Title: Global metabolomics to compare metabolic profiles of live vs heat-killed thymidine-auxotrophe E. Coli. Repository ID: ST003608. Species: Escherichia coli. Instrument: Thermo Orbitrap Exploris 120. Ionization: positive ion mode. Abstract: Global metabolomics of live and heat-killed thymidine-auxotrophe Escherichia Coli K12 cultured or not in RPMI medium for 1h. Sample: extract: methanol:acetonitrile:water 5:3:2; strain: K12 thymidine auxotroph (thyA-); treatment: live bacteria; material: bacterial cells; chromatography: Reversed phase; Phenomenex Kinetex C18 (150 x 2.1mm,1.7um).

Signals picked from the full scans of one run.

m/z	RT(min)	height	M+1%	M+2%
211.132	2.06	3.8e4	-	-
413.186	2.06	3.7e4	-	-
389.163	2.06	3.6e4	-	-
85.076	2.07	7.4e5	-	-
393.298	2.07	5.7e5	25	-
115.050	2.07	9.9e4	-	-
103.087	2.07	9.0e4	-	-
76.039	2.07	4.7e4	-	-
281.172	2.07	3.3e4	-	-
351.301	2.07	3.0e4	-	-
569.145	2.07	2.9e4	-	-
491.262	2.07	2.9e4	-	-
129.066	2.07	2.9e4	-	-
371.327	2.07	4.2e5	23	-
547.492	2.07	3.8e5	19	-
393.309	2.07	1.1e5	-	-
99.014	2.07	5.7e4	-	-
265.177	2.07	5.0e4	-	-
243.196	2.07	4.0e4	-	-
225.185	2.07	3.9e4	-	-
249.146	2.07	3.8e4	-	-
242.096	2.07	3.1e4	-	-
419.241	2.07	3.0e4	-	-
333.290	2.07	2.9e4	-	-
158.964	2.08	2.1e5	-	-
258.279	2.08	1.7e5	-	-
225.149	2.08	7.0e4	-	-
279.156	2.08	6.8e4	-	-
369.225	2.08	6.2e4	-	-
273.242	2.08	4.8e4	-	-
441.210	2.08	3.4e4	-	-
263.162	2.08	2.9e4	-	-
89.507	2.08	7.8e5	-	-
727.637	2.08	3.4e4	-	-
225.196	2.08	3.3e4	-	-
207.174	2.08	2.9e4	-	-
335.306	2.09	7.7e4	-	-
531.241	2.09	5.6e4	-	-
423.235	2.09	3.2e4	-	-
329.005	2.09	2.3e5	-	-
327.008	2.09	2.0e5	-	-
298.347	2.09	1.7e5	29	-
311.185	2.09	8.6e4	-	-
299.183	2.09	7.6e4	-	-
331.002	2.09	7.1e4	-	-
199.180	2.09	5.7e4	-	-
536.166	2.09	3.0e4	-	-
222.954	2.09	2.9e4	-	-
209.154	2.10	7.7e4	-	-
90.008	2.10	4.5e4	-	-
558.421	2.10	3.7e4	-	-
569.273	2.10	3.6e4	-	-
346.332	2.10	3.2e4	-	-
259.282	2.10	3.1e4	-	-
321.240	2.10	7.0e4	-	-
89.507	2.11	7.5e5	-	-
393.286	2.11	7.4e4	-	-
725.625	2.11	4.9e4	-	-
398.241	2.11	4.2e4	-	-
330.337	2.11	3.4e4	-	-
457.205	2.11	1.3e5	26	-
271.188	2.11	7.6e4	-	-
480.280	2.11	5.4e4	-	-
151.112	2.11	4.7e4	-	-
299.306	2.11	3.5e4	-	-
437.194	2.11	5.8e5	27	-
460.269	2.11	3.6e5	27	-
415.212	2.11	2.5e5	-	-
172.170	2.11	6.7e4	-	-
453.167	2.11	6.5e4	-	-
426.262	2.11	6.1e4	-	-
483.249	2.11	5.6e4	-	-
249.206	2.11	5.5e4	-	-
567.257	2.11	3.8e4	-	-
235.133	2.12	1.0e5	-	-
740.644	2.12	9.4e4	-	-
343.266	2.12	6.9e4	-	-
357.165	2.12	5.1e4	-	-
279.232	2.12	3.9e4	-	-
277.177	2.12	3.8e4	-	-
333.204	2.12	3.8e4	-	-
737.634	2.12	3.3e4	-	-
549.380	2.12	3.1e4	-	-
474.259	2.12	2.1e5	25	-
295.190	2.12	1.3e5	-	-
496.241	2.12	8.8e4	-	-
297.242	2.12	6.8e4	-	-
527.367	2.12	6.6e4	48	-
382.333	2.12	6.5e4	-	-
507.831	2.12	4.4e4	-	-
311.258	2.12	3.8e4	-	-
255.195	2.12	3.6e4	-	-
362.217	2.12	3.3e4	-	-
505.353	2.13	9.0e4	46	-
300.290	2.13	7.2e4	-	-
423.199	2.13	7.0e5	22	-
418.244	2.13	3.3e5	21	-
483.340	2.13	1.3e5	59	-
446.275	2.13	1.1e5	-	-
378.212	2.13	9.5e4	-	-
485.818	2.13	6.8e4	60	-
131.082	2.13	3.3e4	-	-
401.217	2.13	3.2e4	-	-
402.358	2.14	2.5e5	23	-
381.330	2.14	2.5e5	-	-
201.185	2.14	2.0e5	-	-
461.327	2.14	1.6e5	52	-
335.219	2.14	8.3e4	19	-
463.805	2.14	7.6e4	55	-
183.174	2.14	5.4e4	-	-
293.172	2.14	4.4e4	-	-
165.164	2.14	3.2e4	-	-
704.010	2.14	3.0e4	-	-
413.287	2.14	1.6e5	20	-
439.314	2.14	1.4e5	62	-
239.161	2.14	4.0e4	-	-
417.301	2.15	1.1e5	66	-
383.259	2.15	8.5e4	-	-
441.792	2.15	7.9e4	57	-
381.243	2.15	6.9e4	-	-
816.568	2.15	6.7e4	54	-
278.209	2.15	4.7e4	-	-
137.133	2.15	4.7e4	-	-
253.264	2.15	4.6e4	-	-
179.107	2.15	7.2e5	11	-
250.119	2.15	9.0e4	-	-
419.778	2.15	8.1e4	65	-
397.765	2.15	5.3e4	-	-
256.227	2.15	3.6e4	-	-
860.595	2.15	3.4e4	-	-
305.172	2.15	3.2e4	-	-
772.542	2.16	1.3e5	42	-
356.389	2.16	7.7e4	-	-
383.168	2.16	7.4e4	-	-
753.656	2.16	4.4e4	-	-
641.330	2.16	4.4e4	-	-
395.288	2.16	3.7e4	-	-
728.514	2.16	2.0e5	40	-
212.201	2.16	1.6e5	-	-
112.520	2.16	9.0e4	-	-
733.472	2.16	4.3e4	-	-
729.647	2.16	2.9e4	-	-
684.490	2.16	2.3e5	37	-
478.322	2.16	1.8e5	38	-
681.495	2.16	7.1e4	-	-
689.445	2.16	6.4e4	36	-
239.664	2.16	5.3e4	-	-
90.008	2.16	3.0e4	-	-
640.463	2.17	2.7e5	33	-
645.419	2.17	8.9e4	-	-
696.270	2.17	2.9e4	-	-
596.437	2.17	2.8e5	32	-
332.331	2.17	2.3e5	25	-
191.143	2.17	4.4e4	-	-
307.224	2.17	3.2e4	-	-
601.393	2.18	8.8e4	32	-
235.133	2.18	7.2e4	-	-
257.115	2.18	4.9e4	-	-
681.996	2.18	4.3e4	-	-
552.411	2.18	2.7e5	29	-
288.253	2.18	1.9e5	16	-
337.235	2.18	9.3e4	-	-
557.366	2.18	7.6e4	31	-
428.374	2.18	7.3e4	-	-
723.618	2.18	4.6e4	45	-
267.157	2.18	4.4e4	-	-
310.235	2.18	3.5e4	-	-
508.385	2.19	2.5e5	26	-
703.274	2.19	1.5e5	32	-
183.080	2.19	1.1e5	-	-
378.212	2.19	1.0e5	-	-
698.319	2.19	8.4e4	45	-
513.340	2.19	6.7e4	28	-
726.350	2.19	4.3e4	-	-
99.014	2.19	3.8e4	-	-
381.261	2.19	3.8e4	-	-
406.243	2.19	3.4e4	-	-
337.105	2.19	2.8e5	18	-
464.358	2.19	1.9e5	29	-
420.332	2.19	1.3e5	21	-
469.314	2.19	6.8e4	-	-
376.306	2.19	5.5e4	-	-
249.182	2.19	3.5e4	-	-
368.301	2.19	3.0e4	-	-
307.188	2.20	2.3e5	13	-
749.490	2.20	1.2e5	-	-
425.287	2.20	3.8e4	-	-
657.325	2.20	1.5e5	48	-
302.233	2.20	8.6e4	-	-
112.520	2.20	8.6e4	-	-
652.369	2.20	6.0e4	-	-
231.232	2.20	4.0e4	-	-
252.120	2.20	3.6e4	-	-
281.248	2.20	7.8e4	-	-
744.554	2.21	1.7e5	-	-
244.227	2.21	5.8e4	-	-
299.258	2.21	5.8e4	-	-
314.269	2.21	3.0e4	-	-
167.070	2.21	6.0e5	9	-
692.523	2.21	1.3e5	-	-
